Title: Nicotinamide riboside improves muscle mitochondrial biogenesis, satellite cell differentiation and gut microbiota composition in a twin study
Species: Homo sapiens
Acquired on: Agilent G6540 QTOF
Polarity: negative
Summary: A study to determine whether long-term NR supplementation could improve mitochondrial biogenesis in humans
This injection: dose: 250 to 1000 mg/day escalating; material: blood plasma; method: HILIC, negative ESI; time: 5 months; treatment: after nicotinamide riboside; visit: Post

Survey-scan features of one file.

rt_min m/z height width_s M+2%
3.42 366.998 9.8e2 7 -
3.42 702.996 9.6e2 8 -
3.42 558.998 9.6e2 9 -
3.42 730.997 9.6e2 7 -
3.42 721.003 9.5e2 10 -
3.42 589.000 9.5e2 18 -
3.42 552.997 9.5e2 34 -
3.42 446.997 9.4e2 6 -
3.42 528.994 9.1e2 5 -
3.42 755.002 8.7e2 11 -
3.42 306.998 8.6e2 6 -
3.42 724.998 8.5e2 28 -
3.42 554.496 8.4e2 14 -
3.42 799.005 8.3e2 15 -
3.42 298.995 8.1e2 10 -
3.42 666.998 8.1e2 17 -
3.42 809.005 7.9e2 11 -
3.42 628.427 7.9e2 11 -
3.43 513.000 1.2e3 29 -
3.43 344.993 1.2e3 7 -
3.43 252.992 1.2e3 10 -
3.43 428.997 1.1e3 16 -
3.43 500.994 1.1e3 18 -
3.43 162.839 1.1e3 12 -
3.43 228.992 1.0e3 50 -
3.43 380.993 1.0e3 4 -
3.43 466.999 9.8e2 7 -
3.43 579.000 9.7e2 13 -
3.43 633.000 9.6e2 17 -
3.43 436.989 9.3e2 4 -
3.43 312.992 9.1e2 11 -
3.43 483.001 9.1e2 4 -
3.43 338.992 9.0e2 6 -
3.43 560.995 8.9e2 6 -
3.43 600.997 8.9e2 15 -
3.43 649.000 8.8e2 16 -
3.43 895.010 8.5e2 8 -
3.43 254.989 8.4e2 25 -
3.43 526.998 8.2e2 8 -
3.43 259.000 8.2e2 15 -
3.43 709.006 8.0e2 10 -
3.44 400.994 1.2e3 23 -
3.44 551.000 1.1e3 18 -
3.44 654.995 1.1e3 6 -
3.44 582.999 1.1e3 17 -
3.44 738.999 9.1e2 34 -
3.44 520.999 8.5e2 9 -
3.44 701.009 8.3e2 10 -
3.45 434.994 1.2e3 15 -
3.45 587.003 1.2e3 15 -
3.45 615.002 1.1e3 27 -
3.45 392.993 1.1e3 11 -
3.45 480.999 1.0e3 22 -
3.45 342.995 9.1e2 7 -
3.45 601.006 9.0e2 9 -
3.45 630.423 8.6e2 17 -
3.45 573.005 8.6e2 6 -
3.45 290.988 8.4e2 10 -
3.46 697.002 1.1e3 10 -
3.46 458.993 1.1e3 24 -
3.46 318.995 1.1e3 4 -
3.46 450.991 1.0e3 4 -
3.46 652.997 9.9e2 18 -
3.46 350.996 9.6e2 7 -
3.46 570.995 9.2e2 13 -
3.46 705.003 8.9e2 11 -
3.46 509.001 8.8e2 4 -
3.46 745.009 8.2e2 9 -
3.47 332.997 1.1e3 33 -
3.47 640.993 1.1e3 5 -
3.47 680.999 1.1e3 9 -
3.47 454.999 1.1e3 7 -
3.47 630.998 1.0e3 17 -
3.47 590.996 9.6e2 9 -
3.47 471.000 9.6e2 14 -
3.47 529.001 9.0e2 8 -
3.47 684.997 8.9e2 21 -
3.47 635.003 8.6e2 15 -
3.47 729.000 8.5e2 13 -
3.48 606.996 1.1e3 55 -
3.48 510.997 1.1e3 15 -
3.48 274.995 1.1e3 24 -
3.48 396.995 1.0e3 23 -
3.49 450.997 1.1e3 22 -
3.49 432.997 1.1e3 10 -
3.49 399.001 9.6e2 7 -
3.49 722.999 8.8e2 29 -
3.49 843.011 8.1e2 12 -
3.50 574.994 9.9e2 10 -
3.50 460.999 9.0e2 17 -
3.50 592.996 8.8e2 18 -
3.50 633.016 8.5e2 6 -
3.51 418.988 1.1e3 6 -
3.51 506.996 1.0e3 33 -
3.51 520.998 9.4e2 6 -
3.51 240.989 8.6e2 8 -
3.52 364.994 1.1e3 9 -
3.52 717.008 1.0e3 5 -
3.52 288.994 9.3e2 7 -
3.52 316.994 9.0e2 6 -
